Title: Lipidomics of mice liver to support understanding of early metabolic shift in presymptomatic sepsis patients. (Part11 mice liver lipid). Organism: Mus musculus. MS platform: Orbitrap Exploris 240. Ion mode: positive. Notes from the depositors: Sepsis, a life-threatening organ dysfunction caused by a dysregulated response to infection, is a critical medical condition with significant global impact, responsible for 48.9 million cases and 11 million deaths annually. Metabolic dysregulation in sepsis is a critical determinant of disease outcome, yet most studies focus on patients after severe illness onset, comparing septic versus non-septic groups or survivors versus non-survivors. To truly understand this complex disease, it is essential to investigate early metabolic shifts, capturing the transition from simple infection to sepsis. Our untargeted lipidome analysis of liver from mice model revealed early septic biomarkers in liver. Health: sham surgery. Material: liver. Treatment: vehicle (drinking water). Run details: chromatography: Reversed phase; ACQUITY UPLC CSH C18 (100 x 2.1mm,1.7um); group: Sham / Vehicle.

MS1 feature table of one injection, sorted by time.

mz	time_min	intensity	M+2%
889.577	9.02	3.6e5	-
501.756	9.02	3.5e5	-
1304.866	9.02	2.8e5	-
847.095	9.02	2.7e5	-
208.898	9.02	2.3e5	-
878.637	9.02	2.2e5	-
924.572	9.03	1.2e6	-
914.540	9.03	5.9e5	-
1045.205	9.03	5.3e5	71
776.520	9.03	4.0e5	-
940.542	9.03	3.5e5	-
1271.374	9.03	3.1e5	-
208.904	9.03	2.9e5	-
822.600	9.03	2.8e5	-
770.560	9.03	2.7e5	-
872.502	9.03	2.1e5	-
344.228	9.03	2.0e5	-
600.467	9.03	2.0e5	-
1002.510	9.03	1.9e5	-
203.086	9.04	7.1e5	-
892.653	9.04	4.7e5	-
954.280	9.04	3.4e5	-
807.571	9.05	6.7e5	-
928.250	9.05	5.9e5	-
730.539	9.05	3.9e5	-
922.571	9.05	3.0e5	-
803.557	9.05	2.3e5	-
406.288	9.05	2.1e5	-
792.553	9.06	1.1e6	-
1044.202	9.06	5.3e5	-
908.522	9.06	2.8e5	-
838.053	9.06	2.5e5	-
796.079	9.06	2.4e5	-
772.526	9.07	1.1e6	-
734.656	9.07	5.4e5	-
882.599	9.07	4.4e5	-
807.069	9.07	3.6e5	-
824.539	9.07	2.7e5	-
863.624	9.07	2.3e5	-
890.531	9.07	2.2e5	-
768.553	9.08	1.6e6	-
405.786	9.08	4.6e5	-
745.552	9.09	1.9e5	-
752.551	9.11	3.9e5	-
790.535	9.11	2.7e5	-
468.389	9.11	2.1e5	-
893.541	9.11	2.1e5	-
818.523	9.12	4.5e5	-
886.511	9.12	2.0e5	-
350.893	9.13	2.0e5	-
776.578	9.14	2.0e5	-
653.454	9.15	5.2e5	-
840.573	9.15	4.0e5	-
771.609	9.16	2.4e5	-
490.426	9.17	5.7e5	-
546.488	9.17	5.1e5	-
661.561	9.17	1.9e5	-
632.525	9.18	7.4e5	13
637.480	9.18	6.4e5	-
473.399	9.18	3.0e5	-
654.457	9.18	2.4e5	-
532.473	9.18	2.2e5	-
770.605	9.21	5.4e5	-
518.457	9.21	5.0e5	-
660.557	9.21	3.7e5	-
638.484	9.22	2.5e5	-
594.243	9.24	2.3e5	31
288.922	9.24	2.2e5	-
581.454	9.25	5.4e5	-
523.450	9.25	2.3e5	-
1194.818	9.26	5.0e5	-
1215.747	9.26	4.2e5	44
597.429	9.26	2.5e5	-
1223.850	9.28	2.1e5	-
832.581	9.33	6.4e5	-
804.621	9.33	2.8e5	-
792.554	9.34	1.4e6	-
927.269	9.34	2.2e5	-
818.640	9.35	6.6e5	-
710.573	9.36	1.1e6	-
816.063	9.36	5.0e5	-
813.605	9.36	4.2e5	-
833.585	9.36	4.0e5	-
470.369	9.36	1.8e5	-
978.511	9.36	1.7e5	-
917.551	9.37	7.9e5	-
867.541	9.37	7.0e5	-
814.555	9.37	6.6e5	-
980.516	9.37	3.9e5	-
845.539	9.38	1.4e6	-
399.770	9.38	1.2e6	-
801.547	9.38	5.7e5	-
1210.357	9.38	4.4e5	-
944.539	9.39	1.1e6	-
1194.345	9.39	1.1e6	-
919.555	9.39	5.3e5	-
842.527	9.39	5.3e5	-
848.047	9.39	4.7e5	-
834.680	9.39	4.5e5	-
819.636	9.39	4.2e5	-
